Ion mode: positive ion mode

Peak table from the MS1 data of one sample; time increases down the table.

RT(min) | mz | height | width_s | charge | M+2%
2.69 | 556.268 | 1.4e4 | 2 | 3 | -
2.69 | 257.975 | 6.1e3 | 8 | - | -
2.70 | 291.146 | 4.2e4 | 2 | 1 | -
2.70 | 215.125 | 1.0e4 | 4 | - | -
2.70 | 328.158 | 6.6e3 | 2 | - | -
2.70 | 246.170 | 6.2e3 | 3 | - | -
2.70 | 777.884 | 4.9e4 | 2 | 2 | -
2.70 | 777.633 | 3.0e4 | 2 | 2 | -
2.70 | 541.284 | 2.7e4 | 2 | 2 | -
2.70 | 147.091 | 1.4e4 | 4 | 1 | -
2.70 | 766.558 | 1.3e4 | 3 | - | -
2.70 | 766.764 | 1.0e4 | 3 | - | -
2.70 | 766.355 | 1.0e4 | 3 | - | -
2.70 | 957.948 | 6.2e3 | 2 | - | -
2.70 | 830.196 | 5.3e3 | 3 | - | -
2.71 | 758.973 | 6.2e4 | 2 | 1 | -
2.71 | 758.770 | 5.1e4 | 2 | 1 | -
2.71 | 759.175 | 4.6e4 | 2 | - | -
2.71 | 759.379 | 3.0e4 | 2 | - | -
2.71 | 948.215 | 2.3e4 | 2 | 1 | -
2.71 | 758.567 | 2.1e4 | 2 | 1 | -
2.71 | 948.963 | 1.4e4 | 2 | - | -
2.71 | 947.960 | 1.0e4 | 2 | - | -
2.71 | 766.963 | 7.5e3 | 2 | - | -
2.71 | 766.161 | 5.9e3 | 2 | 1 | -
2.71 | 437.866 | 5.3e3 | 2 | 3 | -
2.71 | 948.465 | 2.7e4 | 3 | 1 | -
2.72 | 573.309 | 7.1e3 | 2 | 2 | -
2.72 | 112.978 | 1.6e4 | 126 | - | -
2.72 | 516.308 | 1.1e4 | 2 | 2 | -
2.72 | 511.509 | 8.9e3 | 2 | - | -
2.72 | 511.757 | 7.2e3 | 2 | 2 | -
2.72 | 749.371 | 7.1e3 | 2 | - | -
2.72 | 573.302 | 7.0e3 | 3 | 2 | -
2.72 | 578.807 | 6.0e3 | 2 | 2 | -
2.73 | 492.263 | 9.6e3 | 3 | 3 | -
2.73 | 622.800 | 7.7e3 | 2 | - | -
2.74 | 282.171 | 2.9e4 | 2 | 1 | -
2.74 | 478.236 | 1.7e4 | 3 | 1 | -
2.74 | 394.878 | 1.3e4 | 2 | 3 | -
2.74 | 218.151 | 6.7e3 | 27 | - | -
2.74 | 620.312 | 5.9e3 | 2 | 2 | -
2.74 | 591.807 | 5.3e3 | 2 | 2 | -
2.74 | 478.488 | 2.0e4 | 2 | - | -
2.74 | 413.884 | 1.4e4 | 2 | 3 | -
2.74 | 447.567 | 1.2e4 | 2 | - | -
2.74 | 637.315 | 7.9e3 | 2 | 3 | -
2.75 | 538.533 | 1.7e4 | 2 | 2 | -
2.75 | 400.585 | 7.1e3 | 2 | 3 | -
2.75 | 431.236 | 6.3e3 | 2 | - | -
2.75 | 456.685 | 6.2e3 | 2 | - | -
2.75 | 437.237 | 6.0e4 | 2 | 1 | -
2.75 | 538.781 | 1.9e4 | 2 | 2 | -
2.75 | 415.253 | 1.8e4 | 2 | - | -
2.75 | 263.138 | 1.6e4 | 3 | - | -
2.75 | 278.116 | 1.4e4 | 2 | - | -
2.75 | 365.862 | 5.8e3 | 2 | - | -
2.76 | 599.390 | 2.3e4 | 2 | - | -
2.76 | 263.141 | 1.6e4 | 3 | - | -
2.76 | 300.199 | 1.0e4 | 2 | 2 | -
2.76 | 343.540 | 1.0e4 | 2 | 3 | -
2.76 | 525.864 | 9.7e3 | 2 | - | -
2.77 | 343.130 | 1.0e4 | 2 | - | -
2.77 | 277.805 | 7.9e3 | 2 | - | -
2.77 | 526.070 | 7.4e3 | 2 | - | -
2.78 | 416.200 | 1.1e4 | 2 | 2 | -
2.78 | 232.927 | 6.9e3 | 3 | - | -
2.78 | 793.441 | 6.7e3 | 2 | - | -
2.78 | 356.685 | 6.1e3 | 2 | 2 | -
2.78 | 236.999 | 5.4e3 | 9 | - | -
2.78 | 248.223 | 2.3e4 | 2 | - | -
2.78 | 544.629 | 6.4e3 | 2 | 3 | -
2.79 | 442.923 | 1.6e4 | 3 | - | -
2.79 | 663.885 | 8.5e3 | 2 | 2 | -
2.79 | 442.932 | 1.4e4 | 3 | 3 | -
2.80 | 443.597 | 5.6e3 | 3 | - | -
2.80 | 245.138 | 5.5e3 | 2 | - | -
2.80 | 462.255 | 1.4e4 | 2 | - | -
2.80 | 501.284 | 1.3e4 | 2 | - | -
2.80 | 609.301 | 6.4e3 | 3 | - | -
2.81 | 472.773 | 5.9e3 | 2 | - | -
2.81 | 215.093 | 5.3e3 | 21 | - | -
2.81 | 257.979 | 5.5e3 | 3 | - | -
2.82 | 184.002 | 1.4e4 | 127 | - | -
2.82 | 255.945 | 1.4e4 | 10 | - | -
2.82 | 433.985 | 1.3e4 | 2 | - | -
2.82 | 469.259 | 5.3e3 | 3 | 2 | -
2.82 | 578.307 | 2.7e4 | 2 | 3 | -
2.82 | 434.233 | 1.3e4 | 2 | - | -
2.82 | 429.733 | 7.3e3 | 2 | - | -
2.82 | 429.481 | 7.3e3 | 2 | 2 | -
2.82 | 257.975 | 5.7e3 | 10 | - | -
2.83 | 521.781 | 7.6e3 | 2 | 2 | -
2.83 | 232.930 | 6.3e3 | 2 | - | -
2.83 | 459.282 | 8.8e3 | 2 | 1 | -
2.84 | 481.265 | 4.2e4 | 1 | 1 | -
2.84 | 498.945 | 1.2e4 | 2 | 3 | -
2.84 | 272.933 | 8.2e3 | 3 | - | -
2.85 | 307.484 | 7.7e3 | 2 | - | -
2.86 | 554.265 | 7.2e3 | 3 | 3 | -
2.87 | 565.603 | 5.3e4 | 2 | 3 | -
2.87 | 433.943 | 9.9e3 | 2 | - | -
2.87 | 594.614 | 8.3e3 | 2 | 3 | -
2.87 | 578.590 | 5.3e3 | 2 | - | -
2.87 | 469.754 | 3.1e4 | 2 | - | -
2.87 | 469.503 | 2.9e4 | 3 | 2 | -
2.87 | 474.911 | 1.5e4 | 2 | 3 | -
2.87 | 625.666 | 1.4e4 | 2 | 3 | -
2.87 | 501.603 | 8.7e3 | 2 | 3 | -
2.87 | 434.197 | 7.7e3 | 2 | - | -
2.87 | 394.203 | 6.9e3 | 3 | - | -
2.88 | 402.690 | 1.7e4 | 2 | 2 | -
2.88 | 785.389 | 1.6e4 | 2 | 2 | -
2.88 | 402.937 | 1.6e4 | 2 | - | -
2.88 | 536.579 | 1.3e4 | 2 | - | -
2.88 | 360.190 | 9.3e3 | 3 | - | -
2.88 | 470.251 | 7.2e3 | 3 | - | -
2.88 | 537.247 | 6.2e3 | 2 | - | -
2.88 | 539.777 | 5.8e3 | 2 | 2 | -
2.88 | 516.310 | 5.5e3 | 2 | - | -
2.89 | 393.953 | 1.9e4 | 3 | - | -
2.90 | 562.628 | 6.2e3 | 2 | - | -
2.90 | 462.742 | 7.2e3 | 3 | 2 | -
2.91 | 520.331 | 5.6e4 | 2 | - | -
2.91 | 525.288 | 3.3e4 | 2 | 1 | -
2.91 | 503.304 | 6.0e3 | 2 | - | -
2.92 | 232.927 | 6.9e3 | 6 | - | -
2.92 | 394.862 | 6.7e3 | 2 | 3 | -
2.92 | 583.803 | 6.4e3 | 3 | 2 | -
2.93 | 471.262 | 9.1e3 | 2 | 2 | -
2.93 | 471.007 | 8.5e3 | 2 | 2 | -
2.93 | 583.796 | 6.3e3 | 3 | 2 | -
2.93 | 591.791 | 5.4e3 | 2 | 2 | -
2.93 | 564.319 | 2.1e4 | 2 | 2 | -
2.93 | 572.811 | 1.3e4 | 2 | 2 | -
2.93 | 304.211 | 6.0e3 | 2 | - | -
2.94 | 506.510 | 5.4e3 | 2 | 2 | -
2.94 | 400.238 | 4.1e4 | 2 | 3 | -
2.94 | 610.845 | 2.3e4 | 3 | 2 | -
2.94 | 532.623 | 1.0e4 | 2 | 3 | -
2.94 | 412.885 | 7.9e3 | 2 | 3 | -
2.95 | 599.848 | 3.8e4 | 3 | 2 | -
2.95 | 610.850 | 2.4e4 | 2 | 2 | -
2.95 | 514.805 | 2.1e4 | 2 | 2 | -
2.95 | 621.835 | 8.2e3 | 2 | 2 | -
2.95 | 618.821 | 6.4e3 | 2 | 2 | -
2.95 | 448.211 | 3.8e4 | 2 | 3 | -
2.95 | 671.810 | 1.0e4 | 2 | 2 | -
2.95 | 239.966 | 7.8e3 | 63 | - | -
2.95 | 460.862 | 6.5e3 | 1 | 3 | -
2.96 | 232.930 | 6.7e3 | 3 | - | -
2.96 | 265.206 | 8.8e3 | 1 | 2 | -
2.97 | 529.398 | 1.6e4 | 2 | 1 | -
2.97 | 564.358 | 3.9e4 | 2 | 1 | -
2.97 | 569.318 | 2.3e4 | 1 | 1 | -
2.98 | 441.183 | 4.6e4 | 2 | 1 | 34
2.98 | 377.183 | 1.1e4 | 2 | 1 | 32
2.98 | 463.163 | 1.0e4 | 2 | 1 | 41
2.98 | 276.126 | 9.2e3 | 2 | - | -
2.99 | 459.232 | 6.4e4 | 2 | 2 | -
2.99 | 459.482 | 6.2e4 | 2 | - | -
2.99 | 611.973 | 2.6e4 | 2 | 3 | -
2.99 | 459.984 | 1.4e4 | 2 | - | -
2.99 | 468.967 | 8.7e3 | 2 | - | -
2.99 | 468.719 | 8.5e3 | 3 | 2 | -
3.00 | 183.184 | 8.7e3 | 3 | - | -
3.00 | 436.757 | 6.8e3 | 1 | - | -
3.01 | 539.958 | 5.8e3 | 2 | - | -
3.02 | 298.042 | 6.2e4 | 2 | - | -
3.02 | 279.092 | 5.8e4 | 2 | - | -
3.02 | 88.951 | 2.9e4 | 2 | - | -
3.02 | 198.939 | 2.1e4 | 1 | - | -
3.02 | 318.876 | 1.5e4 | 1 | - | -
3.02 | 194.153 | 1.4e4 | 111 | - | -
3.02 | 188.917 | 1.2e4 | 2 | - | -
3.02 | 273.954 | 1.1e4 | 44 | - | -
3.02 | 120.079 | 9.7e3 | 1 | - | -
3.02 | 255.945 | 1.5e4 | 11 | - | -
3.03 | 783.855 | 1.2e4 | 2 | 2 | -
3.03 | 272.933 | 8.6e3 | 9 | - | -
3.03 | 535.557 | 6.4e3 | 4 | 3 | -
3.04 | 608.383 | 2.8e4 | 2 | 1 | -
3.04 | 613.340 | 1.4e4 | 2 | 1 | -
3.04 | 553.951 | 1.3e4 | 2 | 3 | -
3.04 | 255.942 | 1.3e4 | 4 | - | -
3.04 | 274.137 | 5.8e3 | 2 | - | -
3.05 | 400.197 | 5.6e3 | 3 | - | -
3.06 | 520.267 | 2.8e4 | 2 | 3 | -
3.06 | 779.897 | 6.9e3 | 2 | 2 | -
3.06 | 532.914 | 6.1e3 | 2 | - | -
3.06 | 689.305 | 5.4e3 | 3 | - | -
3.06 | 689.115 | 8.6e3 | 2 | 1 | -
3.06 | 540.042 | 7.0e3 | 2 | - | -
3.06 | 551.699 | 5.8e3 | 2 | - | -
3.07 | 258.215 | 4.2e4 | 3 | 2 | -
3.07 | 515.419 | 2.1e4 | 2 | 1 | -
3.07 | 539.790 | 6.7e3 | 2 | 2 | -
3.08 | 481.238 | 2.8e4 | 2 | 3 | -
3.08 | 268.190 | 1.5e4 | 2 | - | -
3.08 | 721.339 | 7.5e3 | 2 | - | -
